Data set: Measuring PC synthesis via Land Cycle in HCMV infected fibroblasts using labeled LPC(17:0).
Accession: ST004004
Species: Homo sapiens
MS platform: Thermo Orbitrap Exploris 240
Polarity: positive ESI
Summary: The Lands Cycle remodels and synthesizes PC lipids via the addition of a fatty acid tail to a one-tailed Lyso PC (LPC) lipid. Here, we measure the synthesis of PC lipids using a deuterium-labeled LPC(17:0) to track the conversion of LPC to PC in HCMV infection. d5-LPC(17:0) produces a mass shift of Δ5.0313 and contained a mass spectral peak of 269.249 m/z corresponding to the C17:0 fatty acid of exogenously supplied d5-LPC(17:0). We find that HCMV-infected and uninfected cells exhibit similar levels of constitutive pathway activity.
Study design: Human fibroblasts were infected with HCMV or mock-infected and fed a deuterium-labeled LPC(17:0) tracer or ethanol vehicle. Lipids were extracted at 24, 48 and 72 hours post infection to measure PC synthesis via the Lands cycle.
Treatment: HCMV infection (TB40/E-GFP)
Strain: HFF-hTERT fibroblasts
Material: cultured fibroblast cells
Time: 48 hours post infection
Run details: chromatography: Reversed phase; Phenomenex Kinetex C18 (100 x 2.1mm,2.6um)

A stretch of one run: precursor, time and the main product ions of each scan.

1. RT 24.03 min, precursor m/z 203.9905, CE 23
203.9902 100
88.9783 22
68.9831 16

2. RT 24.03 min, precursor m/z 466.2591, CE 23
443.4168 100
183.9955 92
154.9758 87
127.9453 86

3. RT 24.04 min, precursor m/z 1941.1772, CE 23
867.5620 100
847.7696 99
1162.8645 98
271.6544 96
231.3296 92
196.3450 90
949.6042 88
319.5031 88
260.0156 83
276.1246 82

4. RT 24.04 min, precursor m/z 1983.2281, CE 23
1120.5634 100
1442.7708 94
1318.0406 89
1653.4849 89
286.8880 86
263.2541 84
361.0162 84
1564.2933 83
566.2093 83
710.7866 81

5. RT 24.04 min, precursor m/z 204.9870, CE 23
204.9869 100
184.1774 14
113.0325 14
152.1408 14
161.8557 13
201.8065 13
153.1596 13
157.9403 12

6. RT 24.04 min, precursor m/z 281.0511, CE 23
281.0514 100
275.9261 48
80.8925 44
51.9469 44

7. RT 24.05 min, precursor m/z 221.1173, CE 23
221.1173 100
90.9765 38
193.1225 11
109.1376 10
132.0562 9
64.9016 8

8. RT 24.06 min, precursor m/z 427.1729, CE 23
427.1725 100
276.0208 23
146.8127 22
304.1219 20
199.9778 19
390.8425 19

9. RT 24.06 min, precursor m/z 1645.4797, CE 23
202.0887 100
1595.1277 75
180.1054 72
1408.4830 70
773.4344 68
198.8899 68
1277.0446 66
579.9982 65
192.8183 62
221.4748 61

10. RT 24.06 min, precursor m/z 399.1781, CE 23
399.1778 100
79.1032 3
181.0635 3
387.9366 3
268.1742 2
99.0488 2
288.8772 2

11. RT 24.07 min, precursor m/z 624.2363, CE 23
427.8838 100
66.8853 99
92.6509 97
410.4334 92
90.6108 87

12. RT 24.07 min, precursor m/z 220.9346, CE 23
90.9766 100
128.1311 19
135.8570 17

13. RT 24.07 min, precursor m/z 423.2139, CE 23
423.2144 100
95.8551 11
311.9678 11
170.9787 10
151.8122 10
150.9857 9
174.0726 9

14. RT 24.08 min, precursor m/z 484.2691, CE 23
484.2753 100
432.2769 63
113.9893 63
458.3074 62
108.9729 61
297.0957 56
452.1776 56
311.0656 52

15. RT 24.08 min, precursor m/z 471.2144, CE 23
471.2151 100
93.9796 28
417.2143 28
411.0828 26
398.1703 26
468.9612 25
63.9498 25
108.8959 25

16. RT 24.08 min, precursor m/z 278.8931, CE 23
72.0737 100
223.8708 93
56.0328 91
134.1239 90

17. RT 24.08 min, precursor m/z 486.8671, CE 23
451.7464 100
57.9053 89
475.1729 86
403.2651 83
370.3214 80
83.0507 80
403.8509 76

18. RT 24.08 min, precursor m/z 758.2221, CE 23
299.0617 100
429.0883 62
503.1081 59
355.0702 41
415.0365 39
359.0284 33
281.0511 27
239.0956 21
758.2242 15
167.0556 15

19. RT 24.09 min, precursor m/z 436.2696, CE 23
236.1715 100
114.3555 92
67.8321 88
69.1127 84
216.2971 82
147.1784 81
207.9143 73
174.4124 73
62.3067 67

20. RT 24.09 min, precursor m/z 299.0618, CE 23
225.1277 100
299.0616 99
80.1367 71
51.5315 68
277.3665 65
183.5033 60
60.5858 57
67.2797 54
291.1456 53
53.7792 52

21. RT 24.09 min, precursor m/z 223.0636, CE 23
223.0625 100
75.0792 24
77.0643 22
53.0572 20
94.8786 17
57.9259 16

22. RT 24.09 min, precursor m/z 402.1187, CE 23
291.7513 100
60.9246 89
160.0134 87
400.4380 87
213.9311 86
88.8855 85
210.7688 84
89.9345 84
68.0293 82
80.9485 78

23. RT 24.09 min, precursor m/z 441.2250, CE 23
441.2247 100
63.0103 5
120.0702 5
162.8530 5
165.1556 4
50.8966 4
156.8861 4

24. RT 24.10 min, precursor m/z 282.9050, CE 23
269.8543 100
193.0256 87
53.0056 74

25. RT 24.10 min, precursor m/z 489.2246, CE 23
489.2251 100
284.2831 8
400.9873 8
347.0570 7
150.8246 7
224.2600 7

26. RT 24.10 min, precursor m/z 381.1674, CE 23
381.1671 100
81.0336 9
211.8010 8
219.7538 7
61.0142 7

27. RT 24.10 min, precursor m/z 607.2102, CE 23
69.8811 100
88.9779 89
190.0296 89
273.1567 80
125.9533 78
145.1431 75

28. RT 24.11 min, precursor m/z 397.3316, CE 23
397.3321 100
220.0328 38
226.8065 32
183.0701 28
151.8108 27
86.8746 26

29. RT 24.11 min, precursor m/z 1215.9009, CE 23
356.2468 100
1135.7386 93
354.1432 93
646.9789 88

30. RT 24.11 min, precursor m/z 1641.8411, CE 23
800.2644 100
728.1597 93
959.0133 82
324.2509 80
494.1757 78
414.6284 77
367.9823 76

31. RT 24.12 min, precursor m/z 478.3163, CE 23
246.8997 100
117.0059 98
170.8813 89
159.0709 85
77.0848 78

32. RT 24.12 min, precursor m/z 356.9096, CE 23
287.0079 100
73.0468 99
206.7993 89
52.0410 78
55.0075 75
54.9451 74
126.8766 71

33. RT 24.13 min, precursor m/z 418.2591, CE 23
350.8926 100
249.0780 71
351.4114 70
126.1599 66
364.0973 64

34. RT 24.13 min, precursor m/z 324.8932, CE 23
294.2818 100
300.7387 96
64.9011 90
169.1379 83

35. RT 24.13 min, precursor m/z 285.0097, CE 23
118.0084 100
220.7500 97
183.0240 97
93.8866 93
73.9064 85
94.0798 81

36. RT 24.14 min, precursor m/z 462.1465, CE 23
294.1945 100
275.0754 87
98.4266 86
63.1027 86
56.4910 84
84.2428 83
59.1047 82
88.2391 77
84.2391 71

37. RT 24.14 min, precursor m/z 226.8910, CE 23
138.9444 100
93.9921 84
188.8188 80
80.0759 76

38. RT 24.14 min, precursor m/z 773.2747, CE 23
652.3527 100
107.9668 99
192.1974 92

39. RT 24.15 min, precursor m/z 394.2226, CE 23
202.0887 100
135.8296 51
77.9906 49
321.9385 48
166.1953 47
105.9028 46
353.1447 45
50.0357 43

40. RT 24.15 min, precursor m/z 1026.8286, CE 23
368.7981 100
239.1207 96
233.9815 95
319.9202 94
425.8196 93
975.1720 92
386.9508 91
541.3188 86

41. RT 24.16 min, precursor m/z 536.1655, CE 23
299.0617 100
415.0374 56
503.1053 35
281.0523 31
207.8389 26
114.9661 26
389.6523 24
510.2143 22

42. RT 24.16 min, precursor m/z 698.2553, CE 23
295.1041 100
369.1222 76
107.9667 50
322.8340 48
324.0004 46
172.9129 45
169.0194 42
277.8632 42

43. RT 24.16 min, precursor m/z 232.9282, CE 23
88.9782 100
180.0008 86
154.9942 84
55.9396 82
226.7481 76
97.1075 72
158.9279 71

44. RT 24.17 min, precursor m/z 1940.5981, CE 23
873.6743 100
279.1289 98
1138.8976 97
1747.3104 96
459.3922 88
1286.9641 87
873.5649 87
256.3196 85
217.3101 78

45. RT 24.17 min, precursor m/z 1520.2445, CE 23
1286.1515 100
534.3013 95
227.1575 84
446.0062 84
175.0334 81
155.7725 69

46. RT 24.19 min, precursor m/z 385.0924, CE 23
385.0924 100
60.9712 9
359.0794 9
149.9874 8
102.9866 8
266.7772 7

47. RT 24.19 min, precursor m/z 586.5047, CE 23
322.0199 100
237.9981 96
444.3625 96
500.9408 88
350.1760 86
343.9603 85
329.8531 83

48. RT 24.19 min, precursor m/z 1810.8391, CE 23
1452.4698 100
228.9391 100
1386.3541 99
340.1074 96
1495.5797 94
948.3848 94
881.5226 94
277.9345 91
275.2466 91
171.0060 88

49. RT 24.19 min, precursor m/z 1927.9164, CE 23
754.6558 100
509.2751 94
341.5223 92
168.3910 88
165.9958 87
748.2634 86
571.9833 86
688.8626 85
427.2679 85
732.3845 85

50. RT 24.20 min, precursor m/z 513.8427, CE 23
60.9131 100
413.8831 98
462.2062 94
331.4018 91
375.4172 91
177.8492 86
123.1580 86
75.9242 84
108.8701 83
401.4392 80

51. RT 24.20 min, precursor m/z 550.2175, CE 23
208.0295 100
123.3763 93
62.1858 83
210.1803 82
106.6207 81
144.6968 81

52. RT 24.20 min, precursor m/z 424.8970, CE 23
339.9905 100
136.9040 80
76.9274 80
297.0923 74

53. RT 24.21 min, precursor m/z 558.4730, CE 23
307.0332 100
496.9415 97
97.9845 91
178.7908 86
138.0149 75

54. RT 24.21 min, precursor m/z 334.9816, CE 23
205.0230 100
180.2071 92
87.0276 90
256.2207 87

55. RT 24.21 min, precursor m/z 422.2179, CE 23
332.7871 100
90.8805 89
406.7987 85
109.0311 84
241.8893 81
270.0049 77

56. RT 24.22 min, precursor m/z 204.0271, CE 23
204.0268 100
66.0296 18
195.0434 16
150.9164 16

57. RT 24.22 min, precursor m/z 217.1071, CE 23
217.1067 100
155.0703 42
86.9077 27
75.0205 24
142.1633 24

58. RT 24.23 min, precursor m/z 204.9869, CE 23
204.9871 100
123.4261 14
76.6229 14
55.2556 14
61.3313 14
120.2052 13
75.7031 13
53.3138 12
58.4866 12
69.6557 12

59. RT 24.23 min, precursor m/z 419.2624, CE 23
102.1189 100
322.1061 91
225.8671 86
150.0045 85
216.1931 80
147.0363 79

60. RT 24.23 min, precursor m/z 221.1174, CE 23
221.1173 100
90.9768 28
150.9857 9
58.9168 7
79.9881 7
163.0369 7
164.8868 6
80.0888 6
62.9554 6
